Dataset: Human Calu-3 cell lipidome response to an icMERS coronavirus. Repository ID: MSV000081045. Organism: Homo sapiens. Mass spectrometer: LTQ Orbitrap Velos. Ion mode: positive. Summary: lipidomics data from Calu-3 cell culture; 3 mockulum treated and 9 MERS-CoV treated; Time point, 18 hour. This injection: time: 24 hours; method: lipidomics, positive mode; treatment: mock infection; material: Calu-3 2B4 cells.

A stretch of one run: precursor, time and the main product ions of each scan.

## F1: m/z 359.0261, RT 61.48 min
123.155 (8), 149.103 (9), 163.150 (9), 233.247 (13), 266.908 (18), 268.049 (7), 269.011 (71), 269.968 (56), 271.052 (100), 287.044 (10), 288.157 (18), 289.022 (26), 290.885 (8), 323.360 (13), 327.147 (9), 341.255 (25), 342.352 (16), 343.104 (11)

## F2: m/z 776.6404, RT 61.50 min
184.030 (100), 185.028 (22), 186.024 (4), 511.576 (1), 635.712 (2), 652.738 (14), 733.637 (1)

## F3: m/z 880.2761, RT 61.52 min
149.045 (1), 163.060 (5), 184.073 (2), 207.031 (1), 207.068 (2), 223.064 (3), 225.043 (1), 237.079 (100), 238.080 (28), 239.076 (23), 281.050 (1), 311.098 (6), 312.099 (2), 313.095 (2), 355.069 (1)

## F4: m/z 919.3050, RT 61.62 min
123.088 (5), 184.073 (100), 185.077 (12), 309.278 (5), 399.336 (6), 524.823 (6), 654.625 (10), 658.281 (6), 686.539 (6), 778.603 (10)

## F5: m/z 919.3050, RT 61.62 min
633.814 (3), 733.720 (5), 734.835 (3), 757.083 (5), 821.782 (3), 831.138 (18), 831.794 (3), 832.812 (3), 836.831 (10), 837.737 (100), 838.737 (6), 858.642 (3), 859.709 (7), 860.722 (2), 876.056 (2), 883.884 (4), 900.803 (12), 901.758 (10)

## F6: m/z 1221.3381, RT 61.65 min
281.099 (18), 325.009 (10), 341.010 (16), 342.984 (9), 355.217 (36), 357.135 (23), 429.216 (58), 430.080 (28), 431.178 (26), 447.283 (14), 503.180 (32), 504.275 (28), 505.174 (29), 1170.740 (10), 1171.430 (15), 1185.459 (11), 1186.721 (60), 1187.443 (100)

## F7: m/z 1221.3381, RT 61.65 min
281.153 (6), 325.122 (6), 341.154 (12), 342.134 (6), 355.083 (24), 356.160 (15), 371.191 (12), 429.130 (47), 430.237 (19), 444.947 (7), 503.051 (19), 503.969 (18), 726.123 (6), 1170.156 (14), 1185.269 (35), 1186.343 (100), 1187.345 (9), 1203.983 (5)

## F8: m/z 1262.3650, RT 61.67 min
463.399 (3), 623.119 (2), 729.126 (5), 833.147 (3), 837.648 (2), 877.061 (3), 952.551 (4), 1011.042 (3), 1012.919 (6), 1020.961 (2), 1041.233 (8), 1085.089 (7), 1086.958 (14), 1100.563 (17), 1101.235 (28), 1174.331 (15), 1175.182 (100), 1247.125 (13)

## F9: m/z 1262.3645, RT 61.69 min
341.104 (1), 536.462 (2), 549.110 (2), 669.190 (3), 687.380 (5), 701.297 (3), 862.904 (6), 892.074 (1), 966.331 (5), 1012.197 (7), 1085.224 (1), 1100.210 (23), 1173.333 (15), 1174.121 (100), 1175.348 (3)

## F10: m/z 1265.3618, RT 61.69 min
671.564 (11), 819.306 (5), 878.957 (8), 950.501 (9), 965.277 (14), 968.215 (8), 983.548 (5), 1029.217 (8), 1043.260 (14), 1044.170 (10), 1088.231 (11), 1102.085 (10), 1103.304 (9), 1176.122 (20), 1177.121 (100), 1249.381 (48), 1250.370 (22), 1265.380 (80)

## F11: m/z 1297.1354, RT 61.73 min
1161.054 (2), 1174.059 (1), 1175.042 (15), 1191.093 (3), 1207.978 (2), 1248.967 (20), 1263.009 (100), 1263.760 (4), 1265.012 (15), 1281.185 (2)

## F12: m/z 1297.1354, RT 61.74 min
1160.063 (2), 1173.033 (1), 1174.098 (16), 1189.568 (1), 1190.297 (2), 1207.112 (2), 1248.072 (19), 1260.501 (1), 1262.094 (100), 1263.065 (3), 1264.095 (12), 1280.092 (2)

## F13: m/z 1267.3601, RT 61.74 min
687.287 (11), 744.198 (10), 803.868 (13), 838.801 (10), 1029.958 (10), 1045.372 (14), 1090.006 (12), 1105.132 (36), 1119.366 (26), 1120.461 (21), 1177.029 (15), 1178.118 (13), 1179.088 (89), 1180.908 (11), 1194.045 (10), 1249.254 (10), 1251.234 (100), 1252.354 (32)

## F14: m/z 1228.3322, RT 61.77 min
1227.491 (19), 1228.418 (100)

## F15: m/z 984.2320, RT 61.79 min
266.995 (28), 281.043 (53), 282.100 (27), 283.110 (30), 341.040 (47), 343.071 (30), 355.049 (100), 356.093 (41), 357.149 (44), 371.155 (89), 372.141 (28), 373.105 (36), 429.137 (43), 430.191 (26), 431.136 (35), 445.213 (63), 447.151 (71), 877.176 (36)

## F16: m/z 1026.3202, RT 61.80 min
267.052 (6), 281.074 (24), 299.009 (7), 325.156 (4), 341.047 (19), 355.111 (54), 369.235 (6), 371.095 (18), 429.090 (88), 445.226 (10), 503.174 (100), 519.323 (6), 725.163 (5), 938.026 (5), 961.348 (4), 962.199 (18), 963.330 (77), 991.426 (5)

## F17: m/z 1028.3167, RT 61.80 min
281.146 (36), 282.093 (16), 341.051 (10), 343.005 (12), 355.036 (32), 356.069 (20), 357.102 (20), 429.198 (48), 430.133 (34), 431.135 (35), 445.252 (16), 447.320 (13), 503.171 (36), 504.261 (32), 505.209 (42), 962.961 (11), 963.998 (11), 965.164 (100)

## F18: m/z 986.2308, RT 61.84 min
282.174 (41), 282.987 (39), 340.998 (44), 343.080 (40), 355.133 (62), 356.190 (36), 357.147 (94), 371.143 (30), 372.340 (45), 373.198 (100), 374.169 (31), 431.221 (52), 433.225 (33), 445.258 (42), 446.209 (35), 447.241 (63), 448.288 (45), 879.175 (35)

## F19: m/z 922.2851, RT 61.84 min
147.065 (4), 149.045 (10), 207.032 (4), 221.084 (3), 223.064 (12), 225.043 (8), 266.999 (18), 281.051 (31), 285.009 (26), 297.082 (2), 299.061 (17), 324.986 (2), 341.017 (43), 355.069 (100), 359.028 (25), 371.101 (5), 415.035 (4), 429.088 (11)

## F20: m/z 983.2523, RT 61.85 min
149.045 (9), 223.063 (11), 266.999 (18), 268.001 (7), 281.050 (36), 282.051 (9), 285.009 (26), 286.010 (8), 299.061 (18), 300.060 (7), 341.017 (39), 342.016 (17), 355.069 (100), 356.070 (44), 359.028 (25), 360.027 (8), 429.086 (11), 430.089 (8)

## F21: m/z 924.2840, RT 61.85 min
149.045 (16), 223.064 (15), 225.044 (11), 266.999 (23), 281.051 (35), 282.051 (14), 283.048 (11), 285.009 (30), 287.007 (10), 299.060 (17), 341.017 (40), 342.017 (18), 343.016 (21), 355.069 (100), 356.070 (43), 357.067 (50), 359.028 (27), 361.026 (11)

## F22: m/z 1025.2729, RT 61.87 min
389.355 (14), 401.209 (17), 414.308 (20), 603.504 (18), 669.096 (31), 803.225 (23), 833.324 (12), 837.718 (12), 849.956 (13), 921.315 (12), 927.993 (19), 937.056 (100), 938.077 (52), 964.150 (18), 965.570 (38), 1006.973 (66), 1008.013 (31), 1010.475 (16)

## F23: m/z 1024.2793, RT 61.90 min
330.927 (19), 389.367 (22), 414.295 (29), 461.133 (24), 668.964 (32), 740.290 (20), 743.009 (21), 832.042 (29), 836.458 (19), 848.939 (22), 936.143 (43), 936.944 (36), 963.471 (19), 964.633 (100), 965.980 (30), 979.148 (19), 994.720 (22), 1005.798 (51)

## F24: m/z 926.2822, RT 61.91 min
266.998 (20), 281.051 (30), 282.051 (16), 283.049 (26), 285.009 (28), 287.006 (26), 299.061 (18), 301.057 (17), 341.016 (33), 342.018 (25), 343.015 (37), 344.016 (16), 355.069 (65), 356.069 (58), 357.067 (100), 358.067 (32), 359.059 (23), 361.026 (25)

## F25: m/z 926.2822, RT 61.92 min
340.985 (28), 342.998 (37), 355.065 (38), 356.086 (42), 357.094 (79), 358.060 (26), 371.055 (51), 372.063 (47), 373.076 (100), 374.176 (29), 429.064 (24), 430.167 (25), 431.068 (53), 445.133 (29), 446.140 (39), 447.116 (81), 448.084 (41), 449.074 (35)

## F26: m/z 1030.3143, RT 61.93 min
355.290 (18), 429.043 (26), 430.267 (28), 431.133 (48), 432.118 (25), 503.221 (28), 504.498 (31), 505.165 (57), 506.163 (23), 846.957 (18), 907.573 (25), 967.217 (100), 970.290 (26), 994.943 (25), 1010.378 (32), 1011.188 (22), 1012.007 (31), 1012.878 (23)

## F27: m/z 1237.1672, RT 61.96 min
1013.216 (2), 1027.277 (4), 1100.190 (4), 1101.131 (27), 1114.203 (3), 1115.206 (20), 1131.312 (2), 1188.594 (11), 1189.210 (59), 1189.983 (2), 1201.884 (4), 1203.146 (100), 1204.253 (4), 1205.179 (17), 1220.295 (3), 1221.307 (5)

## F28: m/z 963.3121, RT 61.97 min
482.577 (81), 483.572 (8), 594.667 (7), 621.722 (7), 638.849 (34), 639.685 (100), 640.695 (14), 742.971 (7), 782.660 (7), 801.616 (12), 802.806 (9), 844.579 (6), 876.937 (20), 903.973 (8), 904.822 (23), 905.790 (5), 945.887 (7), 946.814 (12)

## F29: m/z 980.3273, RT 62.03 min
266.961 (6), 280.982 (9), 284.918 (3), 299.002 (3), 340.991 (12), 355.013 (39), 358.953 (3), 371.135 (8), 429.076 (100), 445.164 (7), 503.073 (11), 519.181 (6), 577.162 (5), 651.186 (4), 887.589 (7), 889.195 (44), 892.060 (5), 962.002 (3)

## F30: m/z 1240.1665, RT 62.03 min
1015.048 (2), 1028.005 (2), 1029.043 (4), 1101.020 (4), 1102.072 (8), 1103.016 (29), 1115.126 (2), 1116.219 (7), 1117.073 (22), 1133.099 (3), 1190.968 (100), 1191.748 (3), 1204.041 (6), 1205.104 (70), 1206.149 (4), 1207.105 (17), 1222.067 (2), 1223.091 (14)

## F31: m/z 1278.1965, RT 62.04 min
585.407 (24), 614.523 (35), 685.289 (23), 696.581 (32), 779.394 (48), 796.799 (31), 826.082 (24), 853.584 (40), 854.848 (63), 910.766 (34), 940.929 (47), 959.534 (39), 1159.418 (35), 1189.316 (45), 1191.153 (100), 1207.206 (32), 1261.283 (71), 1262.267 (65)

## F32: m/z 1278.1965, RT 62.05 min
561.443 (35), 572.541 (57), 613.477 (44), 764.599 (27), 838.538 (85), 868.675 (27), 878.741 (42), 965.097 (30), 983.769 (33), 993.369 (42), 1102.117 (44), 1116.151 (62), 1174.187 (54), 1190.029 (41), 1234.730 (50), 1246.245 (31), 1247.238 (29), 1260.584 (100)

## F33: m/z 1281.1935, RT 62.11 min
462.962 (34), 617.228 (43), 721.591 (21), 790.662 (31), 791.929 (27), 879.016 (21), 1011.174 (21), 1067.030 (30), 1161.825 (22), 1176.361 (20), 1177.179 (21), 1191.272 (26), 1193.266 (22), 1240.819 (34), 1245.089 (23), 1263.692 (30), 1264.355 (37), 1281.177 (100)

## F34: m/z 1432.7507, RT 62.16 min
310.263 (64), 364.290 (41), 562.111 (44), 637.682 (47), 796.714 (38), 810.464 (39), 830.590 (56), 1067.954 (49), 1095.910 (50), 1182.212 (55), 1274.336 (75), 1300.073 (47), 1372.982 (64), 1373.918 (84), 1414.058 (44), 1415.171 (100), 1416.221 (82), 1416.907 (49)

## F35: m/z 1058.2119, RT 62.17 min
281.172 (15), 355.190 (41), 371.118 (26), 429.188 (16), 445.213 (36), 459.369 (17), 481.296 (48), 896.113 (21), 935.477 (18), 969.102 (25), 970.061 (100), 993.158 (27), 998.214 (67), 1009.305 (16), 1022.818 (49), 1039.957 (67), 1040.897 (81), 1041.999 (19)

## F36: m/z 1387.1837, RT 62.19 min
1160.077 (4), 1161.079 (18), 1175.132 (11), 1191.204 (6), 1235.138 (10), 1248.201 (16), 1249.094 (100), 1263.171 (21), 1264.552 (12), 1265.153 (21), 1280.460 (6), 1281.106 (20), 1323.118 (13), 1337.075 (75), 1339.126 (4), 1352.354 (6), 1353.204 (31), 1355.185 (4)

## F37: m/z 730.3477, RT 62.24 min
100.001 (13), 146.028 (14), 194.116 (15), 207.939 (14), 242.795 (14), 264.967 (13), 278.316 (14), 326.086 (17), 361.057 (14), 395.066 (14), 572.947 (15), 614.032 (15), 621.327 (15), 656.867 (13), 662.630 (13), 730.352 (100)

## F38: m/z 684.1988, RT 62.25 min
147.065 (10), 149.045 (25), 207.032 (11), 221.084 (44), 223.063 (7), 225.043 (22), 239.095 (11), 266.999 (10), 281.051 (18), 285.009 (14), 299.061 (10), 341.017 (100), 355.069 (62), 359.028 (60), 397.367 (6), 400.984 (14), 429.088 (37), 475.002 (7)

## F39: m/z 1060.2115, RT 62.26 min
356.196 (51), 457.426 (34), 459.399 (100), 483.414 (32), 623.587 (32), 697.595 (33), 721.601 (99), 722.660 (42), 723.628 (42), 753.607 (83), 898.751 (34), 971.673 (36), 1000.761 (40), 1001.715 (43), 1011.292 (45), 1030.294 (43), 1041.973 (61), 1042.969 (67)

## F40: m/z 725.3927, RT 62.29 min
237.289 (2), 333.347 (27), 340.028 (25), 350.027 (2), 351.378 (100), 706.034 (1), 707.336 (8), 708.391 (39)

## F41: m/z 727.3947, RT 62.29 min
151.172 (3), 155.037 (2), 238.268 (4), 333.403 (35), 335.399 (22), 340.072 (20), 341.117 (6), 342.018 (21), 351.306 (100), 352.363 (56), 353.362 (66), 364.300 (2), 454.738 (2), 552.678 (2), 684.648 (3), 708.857 (3), 710.298 (84), 710.995 (4)

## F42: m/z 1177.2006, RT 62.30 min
817.983 (4), 878.866 (7), 953.043 (6), 967.042 (9), 1015.743 (5), 1016.738 (4), 1040.179 (8), 1041.142 (24), 1055.187 (26), 1088.735 (4), 1090.161 (7), 1129.183 (74), 1141.324 (5), 1143.082 (100), 1144.046 (10), 1145.183 (13), 1160.095 (17), 1161.184 (96)

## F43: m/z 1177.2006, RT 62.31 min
905.200 (9), 952.079 (7), 966.119 (11), 1014.911 (12), 1039.440 (12), 1040.189 (47), 1053.607 (8), 1054.270 (40), 1087.131 (9), 1089.180 (11), 1128.225 (90), 1141.232 (26), 1142.211 (100), 1143.522 (15), 1144.322 (34), 1159.043 (28), 1160.231 (90), 1161.047 (12)

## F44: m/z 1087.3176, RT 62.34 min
281.036 (18), 341.070 (14), 355.111 (57), 356.199 (27), 357.123 (24), 371.185 (12), 429.134 (42), 430.244 (19), 431.152 (22), 445.230 (12), 503.223 (31), 504.278 (22), 505.258 (20), 1037.686 (14), 1039.186 (100), 1053.469 (28), 1055.270 (17), 1071.210 (25)

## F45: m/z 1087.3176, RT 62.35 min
267.093 (8), 281.048 (23), 341.047 (17), 355.076 (73), 356.072 (37), 371.154 (10), 429.111 (47), 430.143 (38), 446.229 (8), 503.151 (32), 504.146 (35), 577.281 (11), 578.238 (10), 1036.934 (17), 1038.208 (100), 1052.307 (33), 1054.073 (28), 1070.231 (18)

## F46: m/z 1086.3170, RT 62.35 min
266.946 (10), 281.042 (30), 284.979 (5), 299.020 (5), 324.958 (6), 341.028 (18), 355.068 (100), 371.112 (15), 429.106 (70), 445.216 (17), 503.085 (64), 519.242 (5), 577.070 (17), 1036.478 (29), 1037.301 (80), 1051.331 (26), 1053.067 (13), 1069.104 (16)

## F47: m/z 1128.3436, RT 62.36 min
817.253 (7), 833.196 (6), 878.178 (6), 879.088 (7), 907.117 (12), 953.101 (9), 966.137 (11), 967.069 (36), 1025.168 (16), 1026.381 (8), 1039.243 (16), 1040.417 (43), 1041.207 (100), 1042.620 (8), 1067.021 (6), 1111.197 (18), 1112.016 (8), 1113.207 (23)

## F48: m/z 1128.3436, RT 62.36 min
520.339 (6), 683.046 (5), 758.334 (11), 797.757 (5), 816.958 (4), 906.297 (4), 922.933 (3), 951.197 (11), 952.132 (6), 954.766 (3), 963.578 (5), 965.114 (12), 966.211 (39), 1016.169 (4), 1039.178 (5), 1040.180 (100), 1041.205 (3), 1111.114 (3)

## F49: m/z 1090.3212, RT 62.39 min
281.060 (14), 283.069 (9), 355.115 (38), 356.105 (22), 357.092 (34), 358.164 (15), 373.082 (9), 429.099 (17), 430.242 (19), 431.208 (19), 503.178 (8), 504.156 (13), 505.204 (23), 506.190 (8), 1041.118 (100), 1055.397 (27), 1057.096 (20), 1073.116 (20)

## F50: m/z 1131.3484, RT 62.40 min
498.126 (10), 548.317 (8), 774.991 (9), 818.956 (9), 823.764 (9), 909.619 (13), 910.626 (13), 954.676 (9), 969.103 (12), 984.321 (13), 1027.027 (25), 1041.117 (7), 1041.888 (22), 1043.048 (100), 1071.113 (16), 1113.159 (6), 1114.098 (13), 1115.075 (93)

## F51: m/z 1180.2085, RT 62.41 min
880.997 (7), 953.932 (4), 955.023 (8), 969.121 (9), 1041.182 (8), 1042.199 (14), 1043.047 (47), 1056.417 (11), 1057.213 (21), 1073.054 (6), 1129.994 (12), 1131.059 (100), 1132.040 (5), 1145.105 (89), 1146.479 (6), 1147.226 (33), 1161.982 (10), 1163.159 (42)

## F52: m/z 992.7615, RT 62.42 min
650.822 (7), 668.730 (100), 669.629 (1), 774.723 (1), 810.880 (3), 817.212 (2), 829.077 (3), 830.135 (8), 830.847 (33), 893.330 (1), 905.165 (10), 932.841 (2), 974.927 (9), 975.854 (5)

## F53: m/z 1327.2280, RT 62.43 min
1013.118 (3), 1026.257 (3), 1027.184 (8), 1099.186 (4), 1100.146 (11), 1101.136 (44), 1114.353 (7), 1115.209 (29), 1117.212 (4), 1188.334 (20), 1189.170 (100), 1203.127 (13), 1204.494 (4), 1205.173 (12), 1220.339 (16), 1221.223 (62), 1277.220 (32), 1293.143 (24)

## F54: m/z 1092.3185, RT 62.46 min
355.190 (18), 356.226 (20), 357.125 (36), 358.138 (19), 431.140 (25), 432.247 (19), 433.158 (19), 506.238 (17), 1041.872 (18), 1043.217 (100), 1057.532 (35), 1059.156 (53), 1075.182 (42)

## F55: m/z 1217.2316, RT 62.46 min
518.689 (22), 594.739 (53), 613.361 (25), 624.601 (40), 683.213 (21), 843.685 (51), 861.360 (22), 902.792 (45), 937.065 (22), 1004.985 (20), 1113.331 (21), 1130.072 (49), 1158.949 (50), 1174.814 (21), 1182.896 (50), 1186.302 (100), 1200.207 (100), 1201.172 (38)

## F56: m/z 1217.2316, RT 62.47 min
519.157 (18), 595.036 (17), 769.442 (44), 933.576 (25), 953.163 (26), 958.084 (34), 967.084 (27), 1041.060 (35), 1054.749 (27), 1113.096 (83), 1127.363 (46), 1129.155 (100), 1135.352 (25), 1157.082 (55), 1185.261 (65), 1199.164 (27), 1200.188 (41), 1208.612 (21)

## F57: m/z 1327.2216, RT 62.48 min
1012.058 (5), 1026.054 (8), 1099.184 (10), 1100.044 (48), 1113.092 (6), 1114.113 (38), 1116.044 (5), 1174.108 (4), 1187.190 (15), 1188.104 (100), 1202.266 (9), 1204.151 (15), 1219.329 (13), 1220.159 (65), 1275.566 (8), 1276.177 (30), 1291.410 (5), 1292.211 (18)

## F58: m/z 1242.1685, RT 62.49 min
1031.115 (4), 1103.170 (4), 1104.026 (7), 1105.044 (33), 1116.984 (4), 1118.298 (7), 1119.102 (23), 1133.245 (7), 1134.233 (13), 1135.082 (46), 1192.991 (100), 1193.694 (3), 1206.434 (5), 1207.112 (28), 1208.177 (3), 1209.090 (17), 1224.569 (11), 1225.198 (21)

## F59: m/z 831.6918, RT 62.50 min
184.044 (100), 414.283 (2), 609.121 (1), 668.985 (3), 669.828 (13), 690.817 (3), 707.792 (1), 708.836 (1), 743.173 (2), 744.097 (1), 787.720 (5), 788.691 (15), 813.811 (34), 817.002 (2)

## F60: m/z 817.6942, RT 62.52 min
183.959 (100), 184.938 (20), 185.965 (4), 595.012 (3), 595.924 (2), 632.685 (1), 654.702 (2), 655.707 (10), 728.925 (3), 730.024 (2), 757.555 (1), 758.565 (2), 774.635 (4), 799.765 (7), 800.764 (1)

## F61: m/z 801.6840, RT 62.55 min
184.016 (100), 184.979 (9), 401.021 (1), 660.721 (2), 661.683 (4), 715.015 (2), 758.619 (1), 759.649 (6), 783.750 (8), 784.750 (8)

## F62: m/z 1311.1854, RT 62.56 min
731.997 (22), 746.768 (56), 840.962 (19), 878.972 (21), 1027.090 (21), 1089.218 (28), 1189.291 (100), 1205.068 (37), 1210.475 (22), 1224.120 (76), 1252.254 (20), 1253.296 (23), 1263.206 (23), 1272.745 (34), 1277.313 (66), 1279.227 (19), 1294.282 (47), 1295.216 (25)

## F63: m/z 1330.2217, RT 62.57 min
1028.105 (5), 1029.099 (8), 1101.215 (10), 1102.200 (17), 1103.110 (30), 1115.088 (4), 1116.181 (7), 1117.165 (27), 1189.322 (14), 1190.147 (19), 1191.131 (100), 1205.057 (16), 1207.226 (17), 1221.211 (6), 1222.397 (21), 1223.205 (62), 1279.133 (41), 1295.232 (28)

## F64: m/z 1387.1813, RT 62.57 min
1159.071 (4), 1160.018 (14), 1174.109 (14), 1190.224 (3), 1233.956 (9), 1247.227 (18), 1248.113 (98), 1261.982 (22), 1263.390 (9), 1264.175 (34), 1265.408 (3), 1279.994 (25), 1322.136 (12), 1336.048 (100), 1351.556 (8), 1352.187 (36), 1353.030 (3), 1370.152 (3)

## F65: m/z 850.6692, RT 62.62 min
125.000 (3), 184.073 (88), 185.077 (3), 667.620 (2), 850.673 (100)

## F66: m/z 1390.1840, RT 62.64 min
1162.106 (4), 1162.971 (13), 1176.224 (5), 1177.146 (13), 1192.988 (5), 1237.002 (7), 1249.263 (11), 1250.095 (17), 1251.020 (79), 1265.039 (21), 1266.204 (11), 1267.165 (35), 1282.191 (7), 1283.134 (20), 1325.007 (13), 1338.995 (100), 1354.428 (9), 1355.137 (35)

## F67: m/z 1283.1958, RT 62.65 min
281.059 (32), 355.158 (100), 356.185 (78), 357.116 (35), 401.100 (50), 429.250 (52), 430.270 (46), 431.139 (98), 446.161 (31), 505.228 (48), 563.067 (49), 1053.799 (36), 1178.056 (34), 1223.203 (95), 1245.286 (31), 1247.936 (87), 1251.059 (36), 1265.224 (53)

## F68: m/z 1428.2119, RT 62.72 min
356.157 (58), 687.395 (44), 825.492 (49), 850.541 (58), 853.601 (51), 854.668 (88), 867.567 (57), 899.772 (57), 917.785 (46), 1064.962 (78), 1088.718 (100), 1207.055 (44), 1226.977 (68), 1283.576 (95), 1332.214 (61), 1341.052 (81), 1411.579 (77), 1412.359 (46)

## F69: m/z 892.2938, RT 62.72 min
125.000 (1), 146.982 (1), 149.045 (2), 163.060 (4), 184.073 (57), 207.032 (3), 207.068 (2), 221.085 (2), 223.063 (8), 225.043 (4), 237.079 (100), 251.095 (12), 281.051 (4), 299.061 (2), 311.098 (7), 341.017 (1), 355.069 (3), 682.526 (2)

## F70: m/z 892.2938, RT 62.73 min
184.002 (2), 237.031 (22), 251.012 (3), 281.087 (3), 311.072 (3), 355.070 (12), 429.117 (3), 503.089 (3), 533.165 (3), 607.210 (6), 804.006 (4), 815.125 (5), 828.560 (15), 829.283 (100), 832.641 (5), 843.231 (3), 873.687 (6), 874.685 (9)

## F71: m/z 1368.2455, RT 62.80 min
504.149 (18), 646.779 (23), 743.395 (21), 851.765 (21), 1033.959 (21), 1075.084 (19), 1177.181 (43), 1207.086 (42), 1250.135 (18), 1281.094 (89), 1282.289 (29), 1293.469 (24), 1309.108 (55), 1324.127 (23), 1342.255 (37), 1351.217 (100), 1352.437 (65), 1353.326 (36)

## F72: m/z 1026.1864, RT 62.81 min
147.065 (42), 149.045 (100), 221.084 (62), 225.043 (21), 281.050 (22), 400.984 (23), 460.951 (35), 461.950 (20), 534.971 (28), 535.968 (28), 594.936 (33), 595.937 (50), 654.903 (20), 655.902 (36), 669.954 (20), 728.921 (47), 729.921 (99), 743.974 (34)

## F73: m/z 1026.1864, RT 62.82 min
818.001 (1), 832.116 (2), 905.230 (4), 906.107 (21), 920.154 (1), 992.674 (2), 994.079 (100), 1010.098 (13)

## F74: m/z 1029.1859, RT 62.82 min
147.065 (40), 149.045 (87), 221.084 (60), 222.085 (22), 461.951 (17), 462.948 (18), 535.969 (17), 536.970 (22), 537.969 (18), 595.934 (23), 596.934 (28), 597.934 (29), 656.899 (17), 657.899 (20), 729.921 (32), 730.919 (57), 731.920 (100), 745.972 (19)
